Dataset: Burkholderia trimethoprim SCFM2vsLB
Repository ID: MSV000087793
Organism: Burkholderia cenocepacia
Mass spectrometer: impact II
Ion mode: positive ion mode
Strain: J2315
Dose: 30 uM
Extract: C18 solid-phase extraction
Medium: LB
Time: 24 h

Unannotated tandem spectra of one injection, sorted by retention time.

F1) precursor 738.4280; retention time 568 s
Strong (above 20% of base peak): m/z 199.108, 216.134, 218.150, 229.155, 268.129, 270.145, 736.412, 738.427
Medium (5-20%): m/z 269.132, 337.152

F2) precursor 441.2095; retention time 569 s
Strong (above 20% of base peak): m/z 441.209
Medium (5-20%): m/z 86.097, 155.118, 213.073, 230.113
Weak (below 5%): m/z 70.065, 251.127, 337.163

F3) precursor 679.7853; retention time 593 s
Strong (above 20% of base peak): m/z 230.113
Medium (5-20%): m/z 70.065, 213.086, 231.116, 330.065, 493.129, 521.123, 679.784
Weak (below 5%): m/z 183.149, 337.224

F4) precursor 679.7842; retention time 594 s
Strong (above 20% of base peak): m/z 230.113
Medium (5-20%): m/z 70.065, 213.087, 231.117, 330.065, 493.129, 521.123, 679.783
Weak (below 5%): m/z 183.149, 337.223

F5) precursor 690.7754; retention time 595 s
Strong (above 20% of base peak): m/z 493.128, 690.774
Medium (5-20%): m/z 230.114, 330.065, 494.131, 682.264
Weak (below 5%): m/z 70.066, 394.060, 495.126, 682.763

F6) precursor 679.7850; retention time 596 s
Strong (above 20% of base peak): m/z 230.113
Medium (5-20%): m/z 70.065, 213.086, 231.116, 330.065, 493.127, 521.124, 679.784
Weak (below 5%): m/z 183.149, 337.222

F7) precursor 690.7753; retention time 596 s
Strong (above 20% of base peak): m/z 493.128, 690.775
Medium (5-20%): m/z 70.065, 230.113, 330.066, 358.061, 394.060, 494.133, 682.263
Weak (below 5%): m/z 682.760

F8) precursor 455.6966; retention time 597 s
Strong (above 20% of base peak): m/z 70.065, 244.129, 330.064, 443.149
Medium (5-20%): m/z 130.050, 147.076, 227.103, 245.132, 331.067, 344.081

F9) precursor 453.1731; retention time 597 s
Strong (above 20% of base peak): m/z 70.065, 244.129, 330.064, 443.149, 453.173
Medium (5-20%): m/z 147.076, 245.132, 281.099, 331.067, 344.080

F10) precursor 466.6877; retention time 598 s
Strong (above 20% of base peak): m/z 330.065, 443.150, 466.687
Medium (5-20%): m/z 70.065, 244.129, 331.069, 332.059, 344.081, 358.058, 444.150

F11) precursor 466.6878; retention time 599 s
Strong (above 20% of base peak): m/z 330.065, 443.149, 466.687
Medium (5-20%): m/z 244.128, 332.062, 344.079, 358.062, 444.153
Weak (below 5%): m/z 331.065, 445.146

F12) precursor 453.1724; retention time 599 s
Strong (above 20% of base peak): m/z 70.065, 147.076, 244.128, 330.065, 443.149, 453.173
Medium (5-20%): m/z 227.102, 281.099, 331.068, 344.079

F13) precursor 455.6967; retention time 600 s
Strong (above 20% of base peak): m/z 70.065, 147.076, 244.129, 330.065, 443.149
Medium (5-20%): m/z 130.050, 227.103, 245.132, 331.068, 344.081

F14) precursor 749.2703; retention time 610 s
Strong (above 20% of base peak): m/z 330.065, 394.060, 422.055, 493.128, 494.131, 749.270
Medium (5-20%): m/z 229.154, 395.063, 423.058, 495.126

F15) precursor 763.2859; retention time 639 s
Strong (above 20% of base peak): m/z 344.079, 394.059, 422.055, 507.145, 508.147, 763.285
Medium (5-20%): m/z 229.154, 395.061, 509.142, 535.140

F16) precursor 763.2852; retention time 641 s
Strong (above 20% of base peak): m/z 344.080, 392.277, 394.060, 422.055, 507.144, 508.147, 763.284
Medium (5-20%): m/z 229.154, 393.280, 509.143

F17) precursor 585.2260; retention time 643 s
Strong (above 20% of base peak): m/z 330.065, 344.080, 358.060, 443.149, 585.229
Medium (5-20%): m/z 331.069, 444.153, 471.143, 493.128, 528.687

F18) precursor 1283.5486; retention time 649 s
Strong (above 20% of base peak): m/z 457.128, 583.323, 827.428, 1283.551
Medium (5-20%): m/z 330.065, 429.133, 584.326, 828.432, 1039.445, 1040.447

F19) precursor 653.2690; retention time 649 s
Strong (above 20% of base peak): m/z 330.064, 429.132, 653.269
Medium (5-20%): m/z 245.113, 331.067, 358.059, 430.136, 431.131
Weak (below 5%): m/z 332.060, 457.127

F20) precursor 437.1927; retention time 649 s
Strong (above 20% of base peak): m/z 437.193
Medium (5-20%): m/z 70.029, 159.076
Weak (below 5%): m/z 90.055, 141.064, 350.233

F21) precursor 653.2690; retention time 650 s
Strong (above 20% of base peak): m/z 330.064, 429.133, 653.268
Medium (5-20%): m/z 358.059, 430.136, 431.129
Weak (below 5%): m/z 245.114, 331.066, 332.061, 457.128

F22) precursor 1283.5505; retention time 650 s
Strong (above 20% of base peak): m/z 457.127, 583.324, 827.429, 1283.549
Medium (5-20%): m/z 330.064, 429.133, 455.265, 828.430, 1039.442, 1040.445

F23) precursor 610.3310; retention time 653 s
Strong (above 20% of base peak): m/z 70.029, 139.050, 141.065, 159.075, 228.097, 452.263, 453.266
Medium (5-20%): m/z 314.962, 316.955, 521.284

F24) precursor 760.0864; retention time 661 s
Strong (above 20% of base peak): m/z 499.110, 760.086
Medium (5-20%): m/z 466.127, 485.128, 503.087, 529.104, 530.106, 561.074, 618.096, 712.083

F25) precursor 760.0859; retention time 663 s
Strong (above 20% of base peak): m/z 499.109, 760.085
Medium (5-20%): m/z 466.129, 485.130, 500.115, 503.087, 529.103, 561.073, 618.095, 712.085

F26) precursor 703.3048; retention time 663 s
Strong (above 20% of base peak): m/z 330.064, 429.132, 703.303
Medium (5-20%): m/z 70.064, 358.058, 430.138, 431.130, 457.128, 653.272

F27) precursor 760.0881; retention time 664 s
Strong (above 20% of base peak): m/z 499.111, 760.088
Medium (5-20%): m/z 485.136, 500.114, 503.087, 529.104, 561.077, 590.100, 618.096, 712.086

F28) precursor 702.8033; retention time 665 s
Strong (above 20% of base peak): m/z 429.135, 702.804
Medium (5-20%): m/z 330.066, 430.138, 431.130, 457.129, 653.270
Weak (below 5%): m/z 358.059

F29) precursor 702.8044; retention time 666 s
Strong (above 20% of base peak): m/z 330.066, 429.134, 702.804
Medium (5-20%): m/z 358.059, 430.138, 431.132, 457.129
Weak (below 5%): m/z 331.065, 653.272, 653.773

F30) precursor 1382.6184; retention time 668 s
Strong (above 20% of base peak): m/z 583.324, 926.497, 1382.620
Medium (5-20%): m/z 429.134, 457.128, 911.387, 927.500, 1039.444, 1040.448, 1041.448

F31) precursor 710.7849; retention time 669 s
Strong (above 20% of base peak): m/z 710.785
Medium (5-20%): m/z 429.135, 661.251, 662.253

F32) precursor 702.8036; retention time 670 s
Strong (above 20% of base peak): m/z 330.064, 429.132, 702.802
Medium (5-20%): m/z 358.059, 430.135, 431.130, 457.128
Weak (below 5%): m/z 331.067, 653.268, 653.772

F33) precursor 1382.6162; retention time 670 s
Strong (above 20% of base peak): m/z 926.495, 1382.618
Medium (5-20%): m/z 429.134, 457.128, 583.323, 911.385, 927.500, 1039.442, 1040.445, 1041.446

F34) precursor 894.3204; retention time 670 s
Strong (above 20% of base peak): m/z 233.128, 378.064, 406.059, 491.148, 492.151, 894.321
Medium (5-20%): m/z 261.123, 344.080, 493.146, 519.144

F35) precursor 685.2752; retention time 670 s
Strong (above 20% of base peak): m/z 330.065, 344.080, 358.060, 443.148, 444.152, 685.275
Medium (5-20%): m/z 331.067, 345.083, 445.145, 471.143

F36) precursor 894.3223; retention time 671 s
Strong (above 20% of base peak): m/z 233.128, 378.064, 406.059, 491.148, 492.152, 894.322
Medium (5-20%): m/z 261.123, 344.081, 493.147, 519.143

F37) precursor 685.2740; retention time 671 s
Strong (above 20% of base peak): m/z 330.064, 344.080, 358.060, 443.148, 444.152, 685.274
Medium (5-20%): m/z 331.068, 332.062, 445.145, 471.139

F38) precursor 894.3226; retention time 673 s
Strong (above 20% of base peak): m/z 378.064, 406.060, 491.149, 492.153, 894.323
Medium (5-20%): m/z 233.128, 261.122, 344.080, 493.146, 519.143

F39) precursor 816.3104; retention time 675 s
Strong (above 20% of base peak): m/z 263.138, 330.064, 360.191, 429.132, 430.136, 816.312
Medium (5-20%): m/z 264.142, 358.061, 431.129, 457.129

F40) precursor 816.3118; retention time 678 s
Strong (above 20% of base peak): m/z 263.138, 330.064, 360.191, 429.132, 430.135, 816.311
Medium (5-20%): m/z 358.059, 361.194, 431.130, 457.127

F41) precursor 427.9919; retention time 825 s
Strong (above 20% of base peak): m/z 199.023, 261.006
Medium (5-20%): m/z 211.995, 213.002, 227.019, 245.983, 262.009, 263.002
Weak (below 5%): m/z 171.029, 200.027

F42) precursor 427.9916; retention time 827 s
Strong (above 20% of base peak): m/z 199.024, 227.019, 261.007
Medium (5-20%): m/z 211.996, 213.001, 245.984, 262.010, 263.003
Weak (below 5%): m/z 171.030, 214.011

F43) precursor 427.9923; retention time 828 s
Strong (above 20% of base peak): m/z 199.025, 227.019, 261.007
Medium (5-20%): m/z 211.996, 245.984, 262.010, 263.004
Weak (below 5%): m/z 200.027, 213.003, 214.011

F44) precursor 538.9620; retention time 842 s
Strong (above 20% of base peak): m/z 199.024, 211.996, 227.019, 245.984, 260.915, 261.007, 277.955, 290.963, 538.962
Medium (5-20%): m/z 231.967

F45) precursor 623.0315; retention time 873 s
Strong (above 20% of base peak): m/z 393.971, 455.987, 475.992, 477.987, 540.008, 558.016, 623.033

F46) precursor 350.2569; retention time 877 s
Strong (above 20% of base peak): m/z 112.027, 131.001, 223.048, 231.141, 295.192, 350.256
Medium (5-20%): m/z 121.032, 149.012, 313.202, 331.215

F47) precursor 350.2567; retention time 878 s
Strong (above 20% of base peak): m/z 112.028, 131.001, 149.012, 223.049, 231.142, 295.194, 313.205, 350.257
Medium (5-20%): m/z 121.033, 331.215

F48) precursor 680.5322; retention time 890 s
Strong (above 20% of base peak): m/z 350.257, 350.759, 353.265, 515.395
Medium (5-20%): m/z 231.142, 351.260, 354.269, 515.896
Weak (below 5%): m/z 516.398

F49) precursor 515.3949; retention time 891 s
Strong (above 20% of base peak): m/z 112.028, 223.049, 231.143, 350.257, 350.759, 387.241, 515.396
Medium (5-20%): m/z 131.001, 295.194, 313.205

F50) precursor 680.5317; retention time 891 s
Strong (above 20% of base peak): m/z 350.257, 350.759, 353.266, 515.395
Medium (5-20%): m/z 231.143, 351.260, 354.269, 515.897, 516.398

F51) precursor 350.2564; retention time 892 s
Strong (above 20% of base peak): m/z 131.001, 295.194, 350.257
Medium (5-20%): m/z 95.085, 112.027, 231.143, 239.236, 313.204, 313.273, 331.216

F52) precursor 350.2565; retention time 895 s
Strong (above 20% of base peak): m/z 131.001, 295.194, 350.257
Medium (5-20%): m/z 95.085, 112.028, 149.012, 231.143, 239.236, 313.205, 331.216

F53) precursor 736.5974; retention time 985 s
Strong (above 20% of base peak): m/z 378.289, 381.297
Medium (5-20%): m/z 378.790, 382.301, 557.442, 557.943
Weak (below 5%): m/z 245.158, 379.291, 558.445

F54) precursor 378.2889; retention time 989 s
Strong (above 20% of base peak): m/z 112.028, 131.001, 323.225, 341.236, 378.289
Medium (5-20%): m/z 95.086, 341.306

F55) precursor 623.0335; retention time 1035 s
Strong (above 20% of base peak): m/z 115.087, 393.967, 413.975, 475.992, 477.992, 540.007, 623.031

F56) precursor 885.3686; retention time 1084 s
Strong (above 20% of base peak): m/z 119.086, 885.366
Medium (5-20%): m/z 91.054, 120.089, 377.055, 649.213, 689.241, 767.289, 807.318
Weak (below 5%): m/z 455.100

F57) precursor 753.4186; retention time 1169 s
Strong (above 20% of base peak): m/z 753.417
Medium (5-20%): m/z 101.071
Weak (below 5%): m/z 119.084, 120.967

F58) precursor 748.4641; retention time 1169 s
Strong (above 20% of base peak): m/z 119.085
Medium (5-20%): m/z 120.089, 133.065, 591.539, 731.436, 732.438, 746.566
Weak (below 5%): m/z 111.043

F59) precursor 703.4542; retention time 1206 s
Strong (above 20% of base peak): m/z 703.453
Medium (5-20%): m/z 563.504
Weak (below 5%): m/z 95.085

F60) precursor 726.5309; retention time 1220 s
Strong (above 20% of base peak): m/z 119.086, 726.530
Medium (5-20%): m/z 120.089, 129.054, 135.080, 681.475
Weak (below 5%): m/z 91.054, 133.066, 682.480

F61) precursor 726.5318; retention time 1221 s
Strong (above 20% of base peak): m/z 119.085, 726.530
Medium (5-20%): m/z 111.044, 120.089, 129.055, 135.081, 681.473, 682.475
Weak (below 5%): m/z 91.054, 107.086

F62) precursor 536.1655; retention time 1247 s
Strong (above 20% of base peak): m/z 73.047, 147.065, 149.045, 281.051, 282.051, 299.061, 503.105
Medium (5-20%): m/z 300.063, 326.966, 536.163

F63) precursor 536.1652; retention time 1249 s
Strong (above 20% of base peak): m/z 73.047, 147.065, 149.045, 281.051, 282.051, 299.061, 503.106
Medium (5-20%): m/z 300.062, 519.139, 536.165

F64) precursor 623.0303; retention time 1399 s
Strong (above 20% of base peak): m/z 331.953, 393.970, 413.975, 415.971, 455.985, 475.994, 477.989, 540.006, 558.017, 623.030

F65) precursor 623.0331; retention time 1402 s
Strong (above 20% of base peak): m/z 393.970, 413.979, 415.972, 475.993, 477.990, 540.005, 558.016, 623.030
Medium (5-20%): m/z 351.958, 455.987

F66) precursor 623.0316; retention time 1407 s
Strong (above 20% of base peak): m/z 331.953, 351.961, 393.970, 413.976, 455.988, 475.993, 477.989, 540.006, 558.018, 623.031

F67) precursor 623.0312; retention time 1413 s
Strong (above 20% of base peak): m/z 331.952, 351.960, 393.969, 413.976, 455.987, 475.992, 477.987, 540.005, 558.016, 623.031

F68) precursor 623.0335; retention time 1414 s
Strong (above 20% of base peak): m/z 331.954, 351.961, 393.968, 413.977, 455.989, 475.995, 477.988, 540.005, 558.017, 623.031

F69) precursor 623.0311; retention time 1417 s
Strong (above 20% of base peak): m/z 331.955, 393.971, 413.975, 455.989, 475.993, 477.988, 540.007, 558.020, 623.033
Medium (5-20%): m/z 351.963

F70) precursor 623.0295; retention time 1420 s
Strong (above 20% of base peak): m/z 331.953, 393.971, 455.987, 475.993, 477.989, 540.007, 558.017, 623.032
Medium (5-20%): m/z 289.943, 413.977

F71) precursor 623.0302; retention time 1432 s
Strong (above 20% of base peak): m/z 331.953, 393.970, 413.975, 415.973, 455.988, 475.994, 477.989, 540.005, 558.016, 623.032

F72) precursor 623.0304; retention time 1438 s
Strong (above 20% of base peak): m/z 331.955, 393.970, 413.976, 415.969, 455.988, 475.993, 477.991, 540.005, 558.018, 623.030

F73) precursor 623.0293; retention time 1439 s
Strong (above 20% of base peak): m/z 331.952, 393.971, 475.991, 477.988, 540.006, 558.017, 623.031
Medium (5-20%): m/z 413.976, 415.971, 455.988

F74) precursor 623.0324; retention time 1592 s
Strong (above 20% of base peak): m/z 540.005, 558.014, 623.034

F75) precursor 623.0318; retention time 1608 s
Strong (above 20% of base peak): m/z 331.953, 393.973, 413.976, 475.997, 477.988, 540.005, 623.028
